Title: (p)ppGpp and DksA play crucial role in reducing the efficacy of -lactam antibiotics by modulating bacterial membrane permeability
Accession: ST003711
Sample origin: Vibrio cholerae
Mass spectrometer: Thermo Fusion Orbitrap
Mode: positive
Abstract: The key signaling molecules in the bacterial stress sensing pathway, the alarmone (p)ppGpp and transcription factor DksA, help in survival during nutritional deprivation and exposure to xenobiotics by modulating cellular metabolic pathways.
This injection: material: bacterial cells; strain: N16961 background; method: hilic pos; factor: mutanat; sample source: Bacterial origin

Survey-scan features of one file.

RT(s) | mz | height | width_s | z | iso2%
348 | 278.9556 | 1.4e4 | 32 | - | -
348 | 200.0917 | 1.3e4 | 5 | - | -
348 | 382.2216 | 1.2e4 | 20 | - | -
348 | 166.0517 | 9.8e3 | 59 | - | -
348 | 278.9518 | 9.5e3 | 32 | - | -
348 | 318.7248 | 8.9e3 | 23 | - | -
348 | 534.2771 | 8.9e3 | 11 | - | -
348 | 314.9880 | 8.5e3 | 32 | - | -
348 | 300.7534 | 8.3e3 | 32 | - | -
348 | 382.6991 | 6.3e3 | 34 | - | -
348 | 228.8181 | 6.2e3 | 36 | - | -
348 | 310.2600 | 6.2e3 | 44 | - | -
348 | 374.6860 | 5.1e3 | 21 | - | -
348 | 89.0599 | 4.7e3 | 39 | - | -
348 | 390.6600 | 4.4e3 | 11 | - | -
348 | 159.0159 | 4.4e3 | 23 | - | -
348 | 306.2721 | 4.3e3 | 7 | - | -
348 | 184.1809 | 4.2e3 | 20 | - | -
350 | 94.9297 | 4.2e4 | 27 | - | -
350 | 160.9014 | 3.9e4 | 23 | - | -
350 | 251.9671 | 1.5e4 | 9 | - | -
350 | 242.7948 | 1.2e4 | 41 | - | -
350 | 226.8208 | 1.0e4 | 50 | - | -
350 | 302.7507 | 9.3e3 | 37 | - | -
350 | 229.1547 | 9.3e3 | 7 | - | -
350 | 129.1387 | 8.9e3 | 28 | - | -
350 | 199.1917 | 8.8e3 | 32 | - | -
350 | 297.1688 | 8.4e3 | 32 | - | -
350 | 244.7920 | 7.4e3 | 30 | - | -
350 | 376.6837 | 6.9e3 | 36 | - | -
350 | 246.9382 | 6.8e3 | 7 | - | -
350 | 262.9121 | 6.1e3 | 9 | - | -
350 | 218.0336 | 5.7e3 | 18 | - | -
350 | 310.7639 | 4.9e3 | 16 | - | -
350 | 254.9110 | 4.7e3 | 16 | - | -
350 | 250.8079 | 4.6e3 | 18 | - | -
350 | 326.7379 | 4.3e3 | 14 | - | -
352 | 120.9663 | 3.0e4 | 39 | - | -
352 | 141.1135 | 2.5e4 | 11 | - | -
352 | 236.9153 | 1.8e4 | 32 | - | -
352 | 178.8735 | 1.5e4 | 21 | - | -
352 | 199.0390 | 1.3e4 | 41 | - | -
352 | 209.1285 | 1.0e4 | 7 | - | -
352 | 236.1493 | 1.0e4 | 18 | - | -
352 | 235.9932 | 8.3e3 | 7 | - | -
352 | 289.9231 | 8.0e3 | 9 | - | -
352 | 296.9277 | 6.5e3 | 23 | - | -
352 | 168.8622 | 6.2e3 | 32 | - | -
352 | 400.6706 | 5.9e3 | 21 | - | -
352 | 274.2459 | 5.1e3 | 36 | - | -
352 | 371.2558 | 4.9e3 | 39 | - | -
352 | 122.0894 | 4.4e3 | 12 | - | -
352 | 392.9065 | 4.3e3 | 21 | - | -
354 | 335.0043 | 3.8e4 | 9 | - | -
354 | 104.9924 | 2.0e4 | 28 | - | -
354 | 319.0305 | 2.0e4 | 9 | - | -
354 | 372.9602 | 1.6e4 | 9 | - | -
354 | 202.9694 | 1.3e4 | 25 | - | -
354 | 542.0685 | 1.1e4 | 7 | - | -
354 | 356.9862 | 1.1e4 | 7 | - | -
354 | 144.9275 | 1.0e4 | 12 | - | -
354 | 260.1857 | 7.8e3 | 7 | - | -
354 | 257.2476 | 6.5e3 | 44 | - | -
354 | 300.9463 | 6.4e3 | 21 | - | -
354 | 354.0790 | 5.9e3 | 9 | - | -
355 | 786.1646 | 4.2e4 | 7 | - | -
355 | 275.1602 | 2.4e4 | 11 | - | -
355 | 207.0976 | 1.5e4 | 5 | - | -
355 | 223.1190 | 1.3e4 | 12 | - | -
355 | 78.9558 | 9.8e3 | 20 | - | -
355 | 175.1329 | 8.7e3 | 234 | - | -
355 | 162.8996 | 7.2e3 | 16 | - | -
355 | 308.7665 | 6.8e3 | 18 | - | -
355 | 269.2112 | 5.7e3 | 105 | - | -
355 | 388.3422 | 4.3e3 | 27 | - | -
357 | 359.0072 | 2.9e4 | 9 | - | -
357 | 161.0921 | 2.6e4 | 7 | - | -
357 | 392.9675 | 2.5e4 | 9 | - | -
357 | 394.9646 | 2.0e4 | 9 | - | -
357 | 318.1660 | 1.7e4 | 12 | - | -
357 | 390.9882 | 1.6e4 | 7 | - | -
357 | 299.1005 | 1.5e4 | 9 | - | -
357 | 430.9233 | 1.4e4 | 9 | - | -
357 | 337.0564 | 1.3e4 | 7 | - | -
357 | 848.0887 | 1.1e4 | 9 | - | -
357 | 396.9631 | 1.1e4 | 7 | - | -
357 | 220.9414 | 1.1e4 | 32 | - | -
357 | 352.2709 | 9.2e3 | 7 | - | -
357 | 348.1767 | 8.6e3 | 9 | - | -
357 | 592.0944 | 8.1e3 | 7 | - | -
357 | 96.9279 | 7.9e3 | 20 | - | -
357 | 324.7406 | 4.8e3 | 21 | - | -
357 | 483.0761 | 4.6e3 | 20 | - | -
359 | 768.1224 | 4.5e4 | 7 | 1 | -
359 | 143.0816 | 4.5e4 | 9 | - | -
359 | 259.1653 | 3.8e4 | 9 | - | -
359 | 657.9727 | 2.5e4 | 7 | - | -
359 | 139.0979 | 2.5e4 | 7 | - | -
359 | 203.1390 | 2.1e4 | 7 | - | -
359 | 210.9405 | 1.9e4 | 11 | - | -
359 | 392.9851 | 1.5e4 | 7 | - | -
359 | 246.1085 | 1.2e4 | 7 | - | -
359 | 194.9666 | 1.1e4 | 7 | - | -
359 | 376.1019 | 8.8e3 | 19 | - | -
359 | 101.0962 | 4.2e3 | 18 | - | -
361 | 718.0660 | 4.3e4 | 7 | - | -
361 | 470.0474 | 3.7e4 | 7 | - | -
361 | 673.9467 | 3.5e4 | 7 | - | -
361 | 245.9541 | 3.4e4 | 7 | - | -
361 | 220.0816 | 2.4e4 | 11 | - | -
361 | 923.4612 | 1.5e4 | 11 | - | -
361 | 923.7120 | 1.2e4 | 11 | - | -
361 | 297.9048 | 1.1e4 | 18 | - | -
361 | 193.0819 | 1.1e4 | 9 | - | -
361 | 354.0119 | 8.8e3 | 9 | - | -
361 | 574.0583 | 8.1e3 | 11 | - | -
362 | 625.1155 | 4.6e4 | 9 | 1 | -
362 | 261.9281 | 4.1e4 | 14 | - | -
362 | 377.0334 | 3.8e4 | 7 | - | -
362 | 630.0707 | 3.8e4 | 7 | - | -
362 | 414.9894 | 3.1e4 | 7 | - | -
362 | 599.9985 | 2.5e4 | 7 | - | -
362 | 757.2654 | 2.1e4 | 7 | - | -
362 | 558.0633 | 2.1e4 | 11 | - | -
362 | 721.9565 | 2.0e4 | 7 | - | -
362 | 227.0339 | 2.0e4 | 11 | - | -
362 | 375.1146 | 1.5e4 | 7 | - | -
362 | 556.0250 | 1.5e4 | 11 | - | -
362 | 530.0684 | 1.4e4 | 9 | - | -
362 | 648.1790 | 1.2e4 | 7 | - | -
362 | 617.9706 | 9.6e3 | 7 | - | -
362 | 248.0765 | 8.2e3 | 7 | - | -
362 | 138.0550 | 6.9e3 | 18 | - | -
364 | 355.0514 | 4.4e4 | 9 | - | -
364 | 257.1244 | 3.8e4 | 9 | - | -
364 | 149.0575 | 3.4e4 | 9 | - | -
364 | 333.0606 | 3.0e4 | 9 | - | -
364 | 192.0243 | 2.9e4 | 9 | - | -
364 | 199.1567 | 2.8e4 | 11 | - | -
364 | 189.1234 | 2.8e4 | 14 | - | -
364 | 480.1137 | 2.7e4 | 7 | - | -
364 | 631.9468 | 2.7e4 | 7 | - | -
364 | 500.0579 | 2.4e4 | 9 | - | -
364 | 469.2770 | 1.8e4 | 27 | 1 | -
364 | 148.5405 | 1.6e4 | 9 | - | -
364 | 308.0911 | 1.6e4 | 9 | - | -
364 | 518.0694 | 1.5e4 | 7 | - | -
364 | 193.1183 | 1.5e4 | 7 | - | -
364 | 147.5830 | 1.4e4 | 9 | - | -
364 | 397.3062 | 1.3e4 | 11 | - | -
364 | 317.0830 | 1.0e4 | 7 | - | -
364 | 286.0324 | 1.0e4 | 7 | - | -
364 | 590.0897 | 9.2e3 | 12 | - | -
364 | 339.0775 | 9.1e3 | 7 | - | -
364 | 180.0768 | 6.8e3 | 7 | - | -
364 | 117.0660 | 6.5e3 | 9 | - | -
364 | 427.3784 | 6.1e3 | 101 | - | -
366 | 194.1023 | 4.6e4 | 19 | - | -
366 | 284.1340 | 3.7e4 | 9 | - | -
366 | 212.8423 | 3.3e4 | 11 | - | -
366 | 576.0739 | 3.0e4 | 9 | - | -
366 | 642.9739 | 2.8e4 | 7 | - | -
366 | 457.1120 | 2.8e4 | 11 | - | -
366 | 343.9216 | 2.7e4 | 7 | - | -
366 | 332.1816 | 2.4e4 | 7 | - | -
366 | 359.8955 | 2.1e4 | 7 | - | -
366 | 131.0339 | 2.0e4 | 9 | - | -
366 | 381.8774 | 1.8e4 | 9 | - | -
366 | 691.1021 | 1.6e4 | 7 | - | -
366 | 213.0272 | 1.5e4 | 7 | - | -
366 | 192.1594 | 1.5e4 | 14 | - | -
366 | 196.8684 | 1.5e4 | 11 | - | -
366 | 397.8516 | 1.4e4 | 7 | - | -
366 | 158.9125 | 1.4e4 | 7 | - | -
366 | 148.0969 | 1.3e4 | 9 | - | -
366 | 148.0429 | 8.5e3 | 11 | - | -
366 | 283.9844 | 7.5e3 | 7 | - | -
366 | 614.0297 | 5.8e3 | 7 | - | -
366 | 372.3190 | 5.5e3 | 57 | - | -
366 | 361.0592 | 4.5e3 | 7 | - | -
368 | 231.0990 | 4.0e4 | 60 | - | -
368 | 243.1088 | 4.0e4 | 11 | - | -
368 | 339.2392 | 3.6e4 | 9 | - | -
368 | 422.0361 | 2.1e4 | 11 | - | -
368 | 672.1791 | 2.1e4 | 7 | - | -
368 | 584.4383 | 1.9e4 | 9 | - | -
368 | 568.1378 | 1.7e4 | 7 | - | -
368 | 200.1757 | 1.7e4 | 9 | - | -
368 | 262.1034 | 1.4e4 | 9 | - | -
368 | 132.0769 | 1.2e4 | 11 | - | -
368 | 567.0625 | 1.2e4 | 7 | - | -
368 | 134.0449 | 1.1e4 | 9 | - | -
368 | 157.0608 | 1.0e4 | 12 | - | -
368 | 259.2129 | 9.5e3 | 18 | - | -
368 | 315.1088 | 9.0e3 | 18 | - | -
368 | 146.0812 | 8.6e3 | 28 | - | -
368 | 727.0780 | 7.7e3 | 7 | - | -
368 | 222.1125 | 7.5e3 | 98 | - | -
368 | 176.8846 | 7.3e3 | 7 | - | -
368 | 145.1336 | 5.6e3 | 9 | - | -
368 | 112.0758 | 5.3e3 | 16 | - | -
369 | 689.1214 | 3.7e4 | 7 | - | -
369 | 620.1000 | 3.6e4 | 11 | - | -
369 | 728.2269 | 3.2e4 | 9 | - | -
369 | 144.0656 | 2.6e4 | 7 | - | -
369 | 162.1125 | 2.4e4 | 11 | - | -
369 | 291.1188 | 2.0e4 | 7 | - | -
369 | 472.0962 | 1.6e4 | 9 | - | -
369 | 480.1283 | 1.6e4 | 7 | - | -
369 | 230.1499 | 1.5e4 | 7 | - | -
369 | 658.0554 | 1.4e4 | 7 | - | -
369 | 276.1191 | 1.4e4 | 7 | - | -
369 | 483.9935 | 1.2e4 | 7 | - | -
369 | 521.9496 | 1.0e4 | 7 | - | -
369 | 213.1234 | 7.8e3 | 23 | - | -
369 | 370.0314 | 7.0e3 | 11 | - | -
369 | 137.0589 | 5.5e3 | 16 | - | -
371 | 423.9822 | 4.3e4 | 12 | - | -
371 | 331.0449 | 3.3e4 | 11 | - | -
371 | 370.0524 | 3.2e4 | 11 | - | -
371 | 306.1296 | 2.8e4 | 9 | - | -
371 | 315.0589 | 2.7e4 | 7 | - | -
371 | 311.0043 | 2.2e4 | 7 | - | -
371 | 246.9171 | 2.0e4 | 12 | - | -
371 | 455.0120 | 1.9e4 | 7 | - | -
371 | 362.9991 | 1.5e4 | 11 | - | -
371 | 74.0602 | 1.4e4 | 46 | - | -
371 | 349.0675 | 1.3e4 | 9 | - | -
371 | 266.0884 | 1.3e4 | 12 | - | -
371 | 257.0744 | 9.3e3 | 7 | - | -
371 | 319.8869 | 8.8e3 | 7 | - | -
371 | 457.0093 | 8.4e3 | 9 | - | -
371 | 439.0383 | 8.3e3 | 12 | - | -
371 | 97.0285 | 7.9e3 | 12 | - | -
371 | 250.9309 | 4.4e3 | 11 | - | -
373 | 204.0867 | 4.2e4 | 9 | - | -
373 | 182.0924 | 3.9e4 | 7 | - | -
373 | 248.9327 | 3.2e4 | 12 | - | -
373 | 219.0976 | 3.2e4 | 7 | - | -
373 | 640.0453 | 2.9e4 | 7 | - | -
373 | 285.1194 | 2.7e4 | 9 | - | -
373 | 408.0083 | 2.6e4 | 11 | - | -
373 | 464.0815 | 2.5e4 | 9 | - | -
373 | 173.0921 | 2.1e4 | 7 | - | -
373 | 129.0659 | 1.9e4 | 7 | - | -
373 | 306.9382 | 1.9e4 | 11 | - | -
373 | 621.8419 | 1.7e4 | 9 | 2 | -
373 | 232.9588 | 1.7e4 | 11 | - | -
373 | 400.9550 | 1.5e4 | 9 | - | -
373 | 132.0656 | 9.6e3 | 11 | - | -
373 | 384.9812 | 9.4e3 | 7 | - | -
373 | 425.9803 | 9.3e3 | 7 | - | -
373 | 497.9150 | 8.9e3 | 7 | - | -
373 | 174.0873 | 8.7e3 | 23 | - | -
373 | 230.9432 | 7.4e3 | 11 | - | -
373 | 159.1128 | 6.8e3 | 64 | - | -
373 | 347.0252 | 6.6e3 | 7 | - | -
373 | 213.0159 | 6.1e3 | 9 | - | -
373 | 89.0598 | 5.7e3 | 28 | - | -
373 | 76.0395 | 5.2e3 | 7 | - | -
375 | 285.0848 | 4.1e4 | 12 | - | -
375 | 340.0195 | 3.2e4 | 12 | - | -
375 | 184.1445 | 2.4e4 | 11 | - | -
375 | 349.0544 | 2.2e4 | 11 | - | -
375 | 377.9755 | 1.4e4 | 9 | - | -
375 | 330.0699 | 1.3e4 | 7 | - | -
375 | 424.2920 | 1.3e4 | 7 | - | -
375 | 324.0455 | 1.2e4 | 7 | - | -
375 | 286.8887 | 1.1e4 | 7 | - | -
375 | 345.0708 | 9.0e3 | 12 | - | -
375 | 186.0761 | 8.5e3 | 18 | - | -
375 | 290.9643 | 7.8e3 | 12 | - | -
375 | 151.0965 | 7.3e3 | 53 | - | -
375 | 180.9784 | 6.3e3 | 16 | - | -
375 | 387.0103 | 6.2e3 | 12 | - | -
375 | 199.1917 | 4.8e3 | 9 | - | -
377 | 302.0636 | 2.8e4 | 11 | - | -
377 | 284.0530 | 2.6e4 | 11 | - | -
377 | 248.0319 | 1.0e4 | 32 | - | -
377 | 646.0564 | 1.0e4 | 7 | - | -
377 | 394.9076 | 1.0e4 | 11 | - | -
377 | 164.0567 | 8.5e3 | 14 | - | -
377 | 290.2691 | 7.4e3 | 106 | - | -
377 | 268.9824 | 5.4e3 | 9 | - | -
377 | 182.0318 | 4.3e3 | 11 | - | -
377 | 530.9428 | 4.3e3 | 11 | - | -
378 | 98.9843 | 4.0e4 | 12 | - | -
378 | 180.0866 | 3.6e4 | 16 | - | -
378 | 362.0151 | 3.5e4 | 11 | - | -
378 | 596.9787 | 2.8e4 | 7 | - | -
378 | 374.9047 | 2.7e4 | 9 | - | -
378 | 116.0108 | 2.6e4 | 11 | - | -
378 | 559.0226 | 2.1e4 | 9 | - | -
378 | 358.9308 | 1.8e4 | 11 | - | -
378 | 189.1346 | 1.7e4 | 9 | - | -
378 | 399.9710 | 1.6e4 | 12 | - | -
378 | 583.4544 | 1.3e4 | 7 | - | -
378 | 581.0050 | 1.1e4 | 7 | - | -
378 | 387.0929 | 1.0e4 | 11 | - | -
378 | 439.9773 | 8.4e3 | 11 | - | -
378 | 346.0411 | 8.3e3 | 9 | - | -
378 | 363.0813 | 8.3e3 | 11 | - | -
378 | 305.0010 | 7.9e3 | 14 | - | -
378 | 86.0602 | 6.3e3 | 55 | - | -
378 | 216.9065 | 5.2e3 | 18 | - | -
378 | 274.2458 | 5.0e3 | 9 | - | -
378 | 377.2629 | 4.9e3 | 28 | - | -
378 | 244.1292 | 4.9e3 | 12 | - | -
380 | 104.0707 | 4.4e4 | 11 | - | -
380 | 112.0506 | 3.3e4 | 12 | - | -
380 | 472.8816 | 3.2e4 | 11 | - | -
380 | 402.0212 | 3.1e4 | 11 | - | -
380 | 225.0159 | 1.8e4 | 14 | - | -
380 | 474.8797 | 6.9e3 | 7 | - | -
380 | 223.0826 | 6.2e3 | 11 | - | -
380 | 145.0496 | 5.8e3 | 14 | - | -
380 | 115.0503 | 5.6e3 | 89 | - | -
380 | 383.9970 | 5.4e3 | 9 | - | -
380 | 546.8141 | 5.3e3 | 9 | - | -
380 | 180.1595 | 5.0e3 | 25 | - | -
380 | 152.0567 | 4.7e3 | 12 | - | -
382 | 133.0608 | 4.5e4 | 7 | - | -
382 | 470.3702 | 4.2e4 | 7 | - | -
382 | 428.0368 | 3.5e4 | 30 | 1 | -
382 | 456.9076 | 2.4e4 | 11 | - | -
382 | 175.1077 | 1.9e4 | 7 | - | -
382 | 556.1379 | 1.8e4 | 9 | - | -
382 | 517.0123 | 1.7e4 | 9 | - | -
382 | 268.0851 | 1.5e4 | 7 | - | -
382 | 243.0265 | 1.5e4 | 11 | - | -
382 | 556.3217 | 1.3e4 | 9 | 2 | -
382 | 434.9257 | 1.3e4 | 11 | - | -
382 | 465.9928 | 1.1e4 | 25 | - | -
382 | 608.8146 | 1.0e4 | 9 | - | -
382 | 501.0380 | 9.0e3 | 7 | - | -
382 | 273.0370 | 8.8e3 | 7 | - | -
382 | 386.0473 | 8.4e3 | 7 | - | -
382 | 570.8588 | 8.3e3 | 9 | - | -
382 | 418.9518 | 8.1e3 | 9 | - | -
382 | 232.9015 | 7.8e3 | 23 | - | -
382 | 99.1170 | 5.6e3 | 58 | - | -
382 | 440.9337 | 5.1e3 | 9 | - | -
382 | 252.1442 | 4.9e3 | 12 | - | -
384 | 291.9749 | 3.7e4 | 7 | - | -
384 | 198.0526 | 3.7e4 | 7 | - | -
384 | 159.0765 | 3.1e4 | 7 | - | -
384 | 168.0768 | 3.0e4 | 9 | - | -
384 | 214.0589 | 2.7e4 | 7 | - | -
384 | 276.0010 | 2.2e4 | 7 | - | -
384 | 592.8408 | 1.0e4 | 9 | - | -
384 | 128.0707 | 1.0e4 | 23 | - | -
384 | 351.0590 | 7.6e3 | 9 | - | -
384 | 127.0390 | 5.7e3 | 9 | - | -
384 | 122.0714 | 5.1e3 | 11 | - | -
385 | 500.1755 | 4.1e4 | 7 | - | -
385 | 273.2425 | 2.3e4 | 314 | - | -
385 | 210.1700 | 1.9e4 | 310 | - | -
385 | 130.0976 | 1.2e4 | 73 | - | -
385 | 145.1336 | 1.1e4 | 9 | - | -
385 | 544.7386 | 9.1e3 | 11 | - | -
385 | 256.8989 | 7.5e3 | 11 | - | -
385 | 408.8057 | 7.5e3 | 9 | - | -
385 | 329.0048 | 7.1e3 | 37 | - | -
385 | 392.8319 | 5.6e3 | 12 | - | -
385 | 568.1381 | 4.7e3 | 9 | - | -
385 | 442.9654 | 4.6e3 | 14 | - | -
385 | 104.0789 | 4.5e3 | 16 | - | -
387 | 294.8548 | 4.6e4 | 21 | - | -
387 | 111.0554 | 2.6e4 | 23 | - | -
387 | 176.8941 | 2.3e4 | 23 | - | -
387 | 430.7876 | 2.1e4 | 16 | - | -
387 | 312.8270 | 2.0e4 | 12 | - | -
387 | 446.7615 | 1.8e4 | 16 | - | -
387 | 368.7875 | 1.7e4 | 23 | - | -
387 | 329.0858 | 1.7e4 | 5 | - | -
387 | 429.1384 | 1.5e4 | 5 | - | -
387 | 484.2016 | 1.2e4 | 7 | - | -
387 | 142.9481 | 1.1e4 | 32 | - | -
387 | 246.1086 | 1.1e4 | 9 | - | -
387 | 386.7590 | 9.8e3 | 18 | - | -
387 | 566.7206 | 9.0e3 | 14 | - | -
387 | 538.1313 | 8.5e3 | 7 | - | -
387 | 528.7647 | 8.1e3 | 9 | - | -
387 | 537.1656 | 7.8e3 | 55 | - | -
387 | 266.1058 | 7.6e3 | 12 | - | -
387 | 99.0806 | 7.3e3 | 292 | - | -
387 | 110.0714 | 6.7e3 | 34 | - | -
387 | 448.7598 | 6.7e3 | 16 | - | -
387 | 582.6947 | 6.1e3 | 9 | - | -
387 | 255.2431 | 5.7e3 | 51 | - | -
387 | 170.1288 | 5.6e3 | 41 | - | -
387 | 237.9789 | 5.0e3 | 14 | - | -
387 | 351.3300 | 4.9e3 | 18 | - | -
387 | 452.7696 | 4.9e3 | 16 | - | -
387 | 111.1169 | 4.7e3 | 25 | - | -
387 | 226.1802 | 4.2e3 | 25 | - | -
389 | 158.9221 | 4.7e4 | 28 | - | -
389 | 391.1824 | 3.5e4 | 7 | 1 | -
389 | 214.8500 | 2.1e4 | 41 | - | -
389 | 427.0953 | 1.7e4 | 7 | - | -
